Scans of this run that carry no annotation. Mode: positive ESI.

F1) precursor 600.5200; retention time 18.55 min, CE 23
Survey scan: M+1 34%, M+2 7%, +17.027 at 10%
msms = [(84.019, 4556), (89.060, 4443), (125.936, 4355), (127.153, 4226), (133.086, 10000), (139.917, 4617), (194.135, 4534), (321.071, 4846), (408.742, 4548)]

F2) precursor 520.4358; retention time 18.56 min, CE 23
msms = [(70.876, 8276), (84.962, 7983), (132.064, 9575), (210.124, 9502), (276.281, 9316), (319.008, 9243), (507.308, 10000)]

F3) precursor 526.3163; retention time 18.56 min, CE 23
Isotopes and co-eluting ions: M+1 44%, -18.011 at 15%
msms = [(67.964, 763), (89.060, 1378), (107.967, 1646), (133.086, 1229), (294.767, 796), (327.202, 1982), (333.687, 721), (336.895, 751), (422.073, 742), (439.263, 911), (441.224, 10000), (475.220, 813)]

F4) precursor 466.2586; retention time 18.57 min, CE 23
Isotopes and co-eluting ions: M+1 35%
msms = [(57.933, 5166), (68.932, 4819), (72.047, 5024), (77.028, 4722), (80.094, 5098), (81.053, 4475), (107.966, 5640), (179.017, 4685), (381.168, 10000)]

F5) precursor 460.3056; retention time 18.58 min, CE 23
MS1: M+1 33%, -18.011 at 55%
msms = [(86.959, 9433), (127.102, 9454), (244.117, 10000), (331.921, 8541)]

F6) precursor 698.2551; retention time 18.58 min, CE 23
msms = [(76.032, 1199), (102.128, 10000), (103.083, 1147), (221.085, 2532), (238.201, 1185), (239.095, 2444), (295.103, 3042), (297.985, 1393), (336.114, 1337), (369.121, 1844), (397.329, 1620), (471.865, 1282), (509.456, 3950), (552.763, 1127)]

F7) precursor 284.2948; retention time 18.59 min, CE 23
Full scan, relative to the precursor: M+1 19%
msms = [(284.294, 10000)]

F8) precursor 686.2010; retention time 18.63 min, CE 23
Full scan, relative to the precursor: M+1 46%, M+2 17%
msms = [(73.047, 1091), (78.905, 509), (109.078, 482), (221.084, 1088), (225.042, 968), (239.095, 1102), (248.115, 540), (295.103, 843), (300.063, 614), (324.904, 445), (341.017, 893), (343.016, 912), (355.070, 3608), (356.071, 1687), (357.068, 3796), (359.029, 1978), (360.029, 1528), (361.028, 2047), (390.110, 489), (408.454, 591), (429.088, 4521), (430.089, 4519), (431.086, 10000), (615.360, 485), (686.200, 1426)]

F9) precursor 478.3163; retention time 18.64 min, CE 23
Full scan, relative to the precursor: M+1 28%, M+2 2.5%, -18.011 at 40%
msms = [(63.958, 8555), (76.417, 9077), (98.621, 8203), (120.010, 9653), (180.412, 9668), (198.314, 9043), (371.379, 10000)]

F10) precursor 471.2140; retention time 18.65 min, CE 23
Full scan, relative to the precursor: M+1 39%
msms = [(71.991, 214), (73.906, 264), (150.833, 219), (220.096, 217), (233.023, 210), (332.223, 215), (471.214, 10000)]

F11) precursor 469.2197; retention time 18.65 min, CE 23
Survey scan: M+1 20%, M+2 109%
msms = [(71.034, 200), (119.990, 182), (164.967, 212), (191.806, 228), (241.939, 188), (301.776, 214), (401.041, 225), (445.920, 222), (469.220, 10000)]

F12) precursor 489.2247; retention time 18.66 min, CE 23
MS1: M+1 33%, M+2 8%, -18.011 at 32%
msms = [(60.890, 57), (285.015, 59), (371.392, 57), (377.187, 74), (418.994, 93), (433.250, 229), (489.225, 10000)]

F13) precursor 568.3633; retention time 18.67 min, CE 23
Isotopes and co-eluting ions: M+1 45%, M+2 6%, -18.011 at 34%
msms = [(118.118, 1652), (239.023, 2233), (375.737, 2280), (483.270, 10000), (550.190, 2017), (550.283, 1868)]

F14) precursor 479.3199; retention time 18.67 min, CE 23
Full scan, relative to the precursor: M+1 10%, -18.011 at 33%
msms = [(130.158, 8042), (131.025, 10000), (212.093, 9829), (282.048, 9902), (321.260, 8340)]

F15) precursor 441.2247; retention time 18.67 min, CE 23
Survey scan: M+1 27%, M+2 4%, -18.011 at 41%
msms = [(441.191, 419), (441.224, 10000), (441.298, 488)]

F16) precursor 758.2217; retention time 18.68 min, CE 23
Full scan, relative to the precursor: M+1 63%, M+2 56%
msms = [(84.091, 408), (149.045, 1105), (159.943, 422), (167.056, 978), (202.089, 649), (221.085, 1971), (225.042, 856), (239.095, 2094), (281.051, 3884), (295.104, 1025), (299.062, 10000), (341.019, 1072), (355.070, 4434), (359.029, 3298), (415.037, 3535), (429.089, 6196), (475.001, 474), (503.107, 5205), (758.219, 968)]

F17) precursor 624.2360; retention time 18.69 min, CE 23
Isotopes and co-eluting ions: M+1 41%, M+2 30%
msms = [(76.716, 6646), (78.715, 5127), (179.404, 6895), (202.089, 10000), (255.507, 5537), (322.517, 5884), (409.383, 6108)]

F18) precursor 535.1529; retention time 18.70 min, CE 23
msms = [(108.106, 4697), (125.988, 5716), (202.089, 9743), (225.036, 4677), (299.061, 10000), (302.759, 5350), (399.177, 7269)]

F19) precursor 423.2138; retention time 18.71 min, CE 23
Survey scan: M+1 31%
msms = [(98.098, 75), (102.980, 80), (216.261, 79), (423.214, 10000)]

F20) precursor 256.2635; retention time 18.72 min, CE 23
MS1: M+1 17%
msms = [(256.186, 90), (256.263, 10000)]

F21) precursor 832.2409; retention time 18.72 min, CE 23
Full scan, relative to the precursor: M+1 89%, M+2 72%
msms = [(157.112, 679), (182.980, 639), (197.126, 664), (201.889, 655), (221.085, 1138), (224.859, 663), (239.096, 1772), (281.052, 1813), (299.062, 3025), (336.828, 714), (347.163, 698), (355.070, 10000), (404.715, 710), (415.037, 1248), (429.089, 1174)]

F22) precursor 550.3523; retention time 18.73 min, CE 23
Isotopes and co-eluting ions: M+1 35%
msms = [(70.947, 8402), (162.208, 9778), (254.065, 10000), (280.955, 8170), (383.380, 8896)]

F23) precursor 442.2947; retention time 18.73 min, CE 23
msms = [(90.896, 1897), (91.939, 1811), (178.180, 1714), (252.247, 1821), (403.170, 1967), (442.300, 10000)]

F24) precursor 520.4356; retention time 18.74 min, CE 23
msms = [(83.938, 6016), (87.981, 6006), (108.098, 5942), (284.909, 10000)]

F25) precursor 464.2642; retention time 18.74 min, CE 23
msms = [(76.932, 8159), (252.199, 8892), (256.784, 8804), (315.955, 8477), (359.952, 8481), (439.123, 10000)]

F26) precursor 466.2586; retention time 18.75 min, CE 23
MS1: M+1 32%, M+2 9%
msms = [(144.966, 4800), (159.047, 5273), (178.903, 6724), (225.275, 5010), (381.166, 10000), (463.906, 5610)]

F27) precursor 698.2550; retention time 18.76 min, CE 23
msms = [(75.935, 1616), (77.111, 2021), (102.128, 10000), (202.066, 2571), (202.873, 1449), (221.084, 2769), (239.095, 3691), (295.103, 5049), (369.122, 2617), (430.120, 1495), (444.002, 1552), (453.396, 1865), (509.455, 4656), (522.444, 1946), (537.486, 3171), (551.535, 1658)]

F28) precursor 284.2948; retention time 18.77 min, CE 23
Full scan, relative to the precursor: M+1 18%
msms = [(284.295, 10000)]

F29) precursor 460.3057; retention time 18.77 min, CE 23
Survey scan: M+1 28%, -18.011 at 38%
msms = [(82.945, 6025), (117.070, 3992), (344.660, 4219), (460.305, 10000)]

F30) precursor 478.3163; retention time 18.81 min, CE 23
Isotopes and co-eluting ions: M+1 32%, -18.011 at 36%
msms = [(59.055, 8271), (95.014, 8848), (192.161, 10000), (197.242, 8184), (334.836, 8086), (338.766, 8145), (369.740, 8398), (406.455, 8325), (422.981, 8936)]

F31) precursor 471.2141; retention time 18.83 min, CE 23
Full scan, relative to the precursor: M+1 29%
msms = [(52.956, 226), (220.790, 218), (405.321, 231), (471.214, 10000)]

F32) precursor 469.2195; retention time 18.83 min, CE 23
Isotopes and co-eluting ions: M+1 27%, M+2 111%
msms = [(61.254, 218), (124.565, 235), (182.325, 216), (196.544, 216), (291.372, 223), (322.588, 216), (331.781, 257), (469.219, 10000)]

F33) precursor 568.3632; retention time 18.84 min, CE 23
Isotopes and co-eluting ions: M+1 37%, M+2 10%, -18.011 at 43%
msms = [(63.012, 2307), (76.936, 2252), (158.846, 2524), (203.951, 2329), (483.271, 10000)]

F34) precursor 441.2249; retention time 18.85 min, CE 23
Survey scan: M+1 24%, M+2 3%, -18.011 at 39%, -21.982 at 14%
msms = [(441.191, 453), (441.224, 10000), (441.297, 598)]

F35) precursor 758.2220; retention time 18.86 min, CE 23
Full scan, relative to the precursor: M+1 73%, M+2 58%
msms = [(149.045, 1071), (167.055, 626), (202.089, 647), (221.085, 2129), (225.044, 958), (239.094, 2593), (281.051, 3887), (295.103, 583), (299.062, 10000), (324.990, 404), (341.018, 1112), (343.299, 408), (355.070, 4866), (359.028, 3796), (415.036, 5200), (429.088, 6680), (430.090, 483), (503.107, 5532), (713.264, 441), (758.221, 791)]

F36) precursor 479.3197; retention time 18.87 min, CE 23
msms = [(54.974, 5605), (115.969, 5552), (145.161, 5537), (178.191, 5010), (202.066, 10000), (208.891, 6357)]

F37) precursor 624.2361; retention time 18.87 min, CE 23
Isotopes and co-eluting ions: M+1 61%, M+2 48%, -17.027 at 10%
msms = [(181.207, 5771), (202.089, 10000), (239.095, 7905), (295.103, 7051)]

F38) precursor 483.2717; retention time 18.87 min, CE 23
msms = [(97.984, 614), (107.967, 4607), (118.154, 614), (133.086, 944), (202.066, 1011), (214.997, 721), (223.815, 673), (229.199, 679), (231.857, 624), (327.202, 710), (399.178, 10000), (463.143, 737), (467.357, 1881)]

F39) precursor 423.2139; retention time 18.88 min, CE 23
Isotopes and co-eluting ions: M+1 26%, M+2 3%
msms = [(52.951, 76), (59.962, 77), (89.060, 84), (131.927, 86), (133.086, 152), (150.129, 80), (223.972, 85), (242.099, 85), (250.135, 88), (335.012, 89), (423.214, 10000)]

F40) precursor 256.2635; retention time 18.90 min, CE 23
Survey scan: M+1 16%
msms = [(256.263, 10000)]

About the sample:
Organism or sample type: Homo sapiens
Mass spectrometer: Thermo Orbitrap Exploris 240
Study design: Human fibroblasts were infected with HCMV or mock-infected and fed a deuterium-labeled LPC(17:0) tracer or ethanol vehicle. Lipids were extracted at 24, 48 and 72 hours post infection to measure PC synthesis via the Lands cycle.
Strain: HFF-hTERT fibroblasts
Time: 24 hours post infection
Treatment: mock infection
Material: cultured fibroblast cells
Sample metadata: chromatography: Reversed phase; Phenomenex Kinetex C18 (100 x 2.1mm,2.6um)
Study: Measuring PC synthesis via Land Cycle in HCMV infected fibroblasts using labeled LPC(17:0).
